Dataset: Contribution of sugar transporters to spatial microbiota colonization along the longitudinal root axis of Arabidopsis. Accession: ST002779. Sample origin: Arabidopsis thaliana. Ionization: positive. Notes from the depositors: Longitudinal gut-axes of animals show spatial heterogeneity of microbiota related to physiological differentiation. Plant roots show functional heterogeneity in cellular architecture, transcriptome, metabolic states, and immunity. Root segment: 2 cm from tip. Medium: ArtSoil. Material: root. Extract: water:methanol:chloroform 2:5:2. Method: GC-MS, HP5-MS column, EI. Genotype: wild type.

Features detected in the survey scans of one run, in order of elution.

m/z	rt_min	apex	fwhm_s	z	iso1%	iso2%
153.046	13.13	3.6e3	2	-	-	-
175.055	13.13	3.1e3	2	-	-	-
134.040	13.13	3.1e3	2	-	-	-
63.021	13.13	3.1e3	2	-	-	-
185.066	13.13	3.0e3	3	-	-	-
170.071	13.13	2.9e3	2	-	-	-
230.104	13.13	2.5e3	2	-	-	-
144.045	13.13	2.2e3	2	-	-	-
142.059	13.13	2.1e3	3	-	-	-
292.122	13.13	2.0e3	2	-	-	-
131.035	13.13	1.5e4	2	-	-	-
156.063	13.13	1.4e4	3	-	-	-
203.087	13.13	1.2e4	2	-	-	-
127.038	13.13	9.9e3	2	-	-	-
291.119	13.13	5.1e3	2	-	-	-
100.026	13.13	4.8e3	3	-	-	-
75.103	13.13	4.5e3	38	-	-	-
150.047	13.13	4.4e3	2	-	-	-
395.181	13.13	4.0e3	2	1	44	19
153.043	13.13	3.8e3	2	-	-	-
305.134	13.13	3.8e3	2	-	-	-
134.043	13.13	3.7e3	3	-	-	-
81.032	13.13	3.2e3	2	-	-	-
83.049	13.13	2.7e3	2	-	-	-
72.037	13.13	2.6e3	2	-	-	-
113.038	13.13	2.6e3	2	-	-	-
163.072	13.13	2.4e3	2	-	-	-
201.106	13.13	2.4e3	2	-	-	-
62.013	13.13	2.2e3	2	-	-	-
119.031	13.14	2.6e3	2	-	-	-
174.108	13.15	3.2e3	2	-	-	-
281.041	13.18	2.2e3	2	-	-	-
400.975	13.19	2.3e3	2	-	-	-
221.079	13.19	4.5e3	2	-	-	-
651.128	13.19	2.9e3	2	-	-	-
474.992	13.19	2.4e3	2	1	45	32
341.009	13.19	2.1e3	2	1	34	20
652.132	13.19	2.1e3	2	-	-	-
217.100	13.22	3.0e3	3	-	-	-
89.039	13.23	4.1e3	3	-	-	-
